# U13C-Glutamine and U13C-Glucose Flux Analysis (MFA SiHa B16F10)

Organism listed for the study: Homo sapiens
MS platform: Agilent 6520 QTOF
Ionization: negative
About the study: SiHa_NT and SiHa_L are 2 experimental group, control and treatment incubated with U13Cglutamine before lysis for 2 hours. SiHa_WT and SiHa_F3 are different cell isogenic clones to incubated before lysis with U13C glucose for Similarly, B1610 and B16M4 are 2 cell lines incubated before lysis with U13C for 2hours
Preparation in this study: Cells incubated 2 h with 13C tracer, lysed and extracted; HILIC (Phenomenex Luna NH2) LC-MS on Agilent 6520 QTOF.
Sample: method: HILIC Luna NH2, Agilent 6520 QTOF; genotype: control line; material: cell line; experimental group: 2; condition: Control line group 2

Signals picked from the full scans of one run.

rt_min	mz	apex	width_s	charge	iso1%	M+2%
12.35	522.945	4.8e3	18	-	-	-
12.37	151.026	8.8e3	26	-	-	-
12.45	358.943	5.4e3	70	-	-	-
12.45	362.972	4.3e3	61	-	-	-
12.47	532.982	7.1e3	49	1	15	-
12.54	410.987	2.4e4	58	-	-	-
12.54	181.009	7.0e3	78	-	-	-
12.59	258.986	3.7e3	80	-	-	-
12.60	450.979	9.0e3	65	1	15	-
12.60	516.950	4.1e3	51	-	-	-
12.64	280.969	4.8e3	75	-	-	-
12.65	328.984	2.4e4	71	1	10	-
12.70	195.053	4.7e3	16	-	-	-
12.75	434.948	5.6e3	54	1	13	-
12.75	201.070	3.7e3	17	-	-	-
12.77	368.976	1.1e4	62	-	-	-
12.84	246.981	2.1e4	75	-	-	-
12.89	352.945	6.4e3	55	1	11	-
12.92	286.973	8.8e3	60	1	8	-
13.12	131.083	7.2e3	35	-	-	-
13.14	204.970	6.2e3	113	-	-	-
13.20	176.984	2.3e4	139	-	-	-
13.22	276.943	4.5e3	138	-	-	-
13.25	167.021	8.9e3	17	-	-	-
13.25	270.940	5.4e3	115	-	-	-
13.30	254.960	5.7e3	248	-	-	-
13.37	227.102	7.2e3	50	1	14	-
13.39	154.013	5.0e3	17	-	-	-
13.39	146.098	3.9e3	7	-	-	-
13.40	132.031	1.0e4	17	-	-	-
13.42	135.041	5.1e3	17	-	-	-
13.45	134.038	4.2e3	15	-	-	-
13.49	149.056	1.2e4	18	-	-	-
13.49	250.032	5.9e3	18	-	-	-
13.50	170.035	1.3e4	18	-	-	-
13.50	151.063	6.4e3	16	-	-	-
13.50	128.036	5.7e3	18	-	-	-
13.50	419.949	3.9e3	22	1	31	-
13.52	168.028	2.4e4	18	-	-	-
13.52	147.050	1.0e4	17	-	-	-
13.54	146.046	4.8e4	18	-	-	-
13.54	148.053	2.5e4	17	-	-	-
13.54	150.060	1.0e4	18	-	-	-
13.55	273.992	7.6e3	20	1	24	-
13.55	171.038	6.0e3	17	-	-	-
13.57	172.042	5.4e3	18	-	-	-
13.57	208.021	4.5e3	19	-	-	-
13.59	169.032	4.5e3	20	-	-	-
13.60	379.956	4.8e3	23	-	-	-
13.70	145.099	3.9e4	57	-	-	-
13.75	185.091	4.2e3	56	-	-	-
13.87	357.027	4.9e3	48	1	19	-
13.87	462.990	4.2e3	48	-	-	-
13.89	167.080	4.1e3	60	-	-	-
13.92	400.868	1.1e4	47	-	-	-
13.94	198.965	6.5e3	122	-	-	-
13.94	291.060	3.9e3	36	-	-	-
13.95	397.019	3.9e3	48	-	-	-
13.99	440.863	4.2e3	44	-	-	-
14.14	294.904	1.8e4	52	-	-	-
14.14	228.932	1.2e4	56	-	-	-
14.17	334.897	1.1e4	51	-	-	-
14.20	188.940	2.9e4	57	1	4	2
14.27	156.954	6.3e3	171	1	8	-
14.37	122.969	9.0e3	50	-	-	-
14.54	122.976	7.3e3	4	-	-	-
14.62	122.980	8.3e3	9	-	-	-
14.64	168.044	2.9e4	23	1	6	-
14.65	242.081	2.6e4	21	1	12	-
14.65	278.048	7.8e3	23	-	-	-
14.67	78.961	4.6e3	26	-	-	-
14.69	182.060	8.0e3	25	-	-	-
14.69	256.900	3.8e3	10	-	-	-
14.70	244.051	5.4e3	25	-	-	-
14.72	96.971	7.6e3	23	-	-	-
14.74	275.122	4.1e3	19	-	-	-
14.95	122.969	9.1e3	76	-	-	-
15.34	442.113	4.0e3	20	-	-	-
15.39	311.093	6.1e3	23	1	20	11
15.42	309.087	1.2e4	19	-	-	-
15.44	308.084	2.6e4	18	-	-	-
15.44	310.090	1.0e4	20	-	-	-
15.44	350.041	5.7e3	23	-	-	-
15.45	306.077	5.0e4	21	1	25	-
15.45	328.060	1.3e4	24	1	30	-
15.45	330.067	7.1e3	24	-	-	-
15.57	199.970	5.1e3	16	-	-	-
15.59	295.043	7.9e3	18	1	18	15
15.59	376.035	5.2e3	18	1	36	-
15.62	353.050	2.7e5	20	1	21	8
15.62	415.024	4.2e3	19	1	30	-
15.64	375.032	1.9e4	18	-	-	-
15.65	526.165	3.2e4	20	1	30	11
15.77	373.084	2.5e4	18	1	22	-
15.77	328.113	6.2e3	18	-	-	-
15.77	395.066	4.4e3	19	1	29	17
15.79	307.113	1.8e5	17	1	19	7
15.79	333.092	1.1e4	19	-	-	-
15.79	329.095	9.3e3	17	-	-	-
15.79	351.085	6.0e3	19	-	-	-
15.79	273.125	4.6e3	17	-	-	-
15.80	229.135	3.1e4	17	1	18	-
15.80	356.073	4.6e3	5	-	-	-
15.84	289.102	5.6e4	18	1	18	8
15.84	248.974	4.1e3	269	-	-	-
15.85	507.057	4.7e3	17	1	33	-
15.85	311.088	4.1e3	18	-	-	-
15.87	355.074	2.1e4	9	1	19	-
15.87	157.078	4.3e3	18	-	-	-
15.92	116.964	9.3e3	178	-	-	-
15.92	130.052	4.7e3	15	-	-	-
15.94	174.042	2.7e4	14	-	-	-
15.94	178.054	7.3e3	14	-	-	-
15.94	179.058	5.3e3	14	-	-	-
15.94	174.957	5.0e3	103	-	-	-
15.95	176.048	1.8e4	16	-	-	-
15.95	177.051	1.1e4	17	-	-	-
15.97	161.047	8.5e3	15	1	11	-
15.97	163.053	4.3e3	15	-	-	-
15.99	232.012	4.0e3	18	-	-	-
16.09	117.020	1.4e4	18	-	-	-
16.09	139.002	3.8e3	16	-	-	-
16.10	194.941	9.3e3	163	-	-	-
16.12	134.020	6.2e3	20	-	-	-
16.12	118.017	4.0e3	21	-	-	-
16.14	136.026	1.3e4	21	-	-	-
16.15	133.016	2.9e4	21	-	-	-
16.17	135.023	1.1e4	20	-	-	-
16.19	115.006	7.8e3	20	-	-	-
16.22	611.091	7.3e3	24	-	-	-
16.22	612.094	6.7e3	24	-	-	-
16.22	619.118	6.1e3	23	-	-	-
16.24	606.074	5.6e3	23	1	36	-
16.25	617.110	6.3e3	23	1	64	-
16.25	613.099	5.0e3	24	-	-	-
16.25	614.100	4.9e3	24	-	-	-
16.25	634.077	3.9e3	17	-	-	-
16.27	571.069	8.7e3	21	1	34	-
16.30	447.063	7.9e3	19	1	36	-
16.30	469.045	3.9e3	18	1	31	-
16.32	598.067	5.6e3	17	1	52	-
16.32	449.069	5.0e3	20	-	-	-
16.32	593.049	3.8e3	19	-	-	-
16.34	576.086	1.4e4	21	1	49	47
16.34	306.074	6.9e3	21	-	-	-
16.34	137.028	5.0e3	27	1	10	-
16.34	573.076	4.4e3	20	-	-	-
16.35	427.087	1.6e4	18	-	-	-
16.35	429.092	6.7e3	18	-	-	-
16.35	115.052	4.9e3	31	-	-	-
16.35	254.964	3.8e3	7	-	-	-
16.37	425.081	2.4e4	18	1	32	-
16.37	575.083	4.9e3	21	-	-	-
16.37	236.988	4.7e3	9	-	-	-
16.37	307.105	4.1e3	11	-	-	-
16.37	430.096	4.0e3	19	-	-	-
16.37	308.083	3.8e3	22	-	-	-
16.39	428.090	8.5e3	20	-	-	-
16.39	333.092	6.9e3	8	1	21	-
16.39	255.115	6.7e3	10	1	22	-
16.40	216.982	1.7e4	14	1	10	9
16.49	96.962	6.0e3	19	-	-	-
16.50	216.911	1.1e4	13	-	-	-
16.52	252.915	2.9e4	15	-	-	-
16.52	236.912	7.7e3	29	-	-	-
16.52	254.910	6.0e3	19	-	-	-
16.54	174.940	1.8e4	7	-	-	-
16.54	334.864	1.4e4	25	-	-	-
16.54	260.875	8.7e3	21	-	-	-
16.54	314.891	7.3e3	27	-	-	-
16.55	274.896	1.5e4	27	1	16	-
16.55	118.943	1.4e4	21	-	-	-
16.55	238.894	4.7e3	17	-	-	-
16.55	330.884	3.9e3	8	-	-	-
16.57	176.931	3.9e3	198	-	-	-
16.59	374.858	5.0e3	24	-	-	-
16.64	288.950	7.1e3	10	1	18	16
16.65	265.042	6.2e3	20	-	-	-
16.65	258.920	5.4e3	35	-	-	-
16.67	263.006	8.7e3	28	-	-	-
16.89	194.940	1.0e4	48	-	-	-
16.94	188.941	5.2e3	93	-	-	-
17.00	254.961	4.3e3	38	-	-	-
17.02	635.132	3.8e3	22	1	64	-
17.04	611.144	7.1e3	20	-	-	-
17.07	614.154	5.7e3	21	-	-	-
17.09	613.151	8.2e3	21	-	-	-
17.09	615.157	6.3e3	21	-	-	-
17.09	616.160	4.8e3	21	1	63	-
17.14	176.934	3.8e3	21	-	-	-
17.17	771.317	4.3e3	15	1	43	-
17.17	308.083	4.2e3	30	-	-	-
17.17	214.935	3.8e3	9	-	-	-
17.19	256.900	4.8e3	25	-	-	-
17.19	252.925	4.6e3	16	-	-	-
17.20	174.951	2.6e4	26	-	-	-
17.20	196.929	4.5e3	21	-	-	-
17.20	312.892	4.5e3	20	-	-	-
17.20	216.926	3.8e3	28	-	-	-
17.22	544.190	1.8e4	12	1	25	8
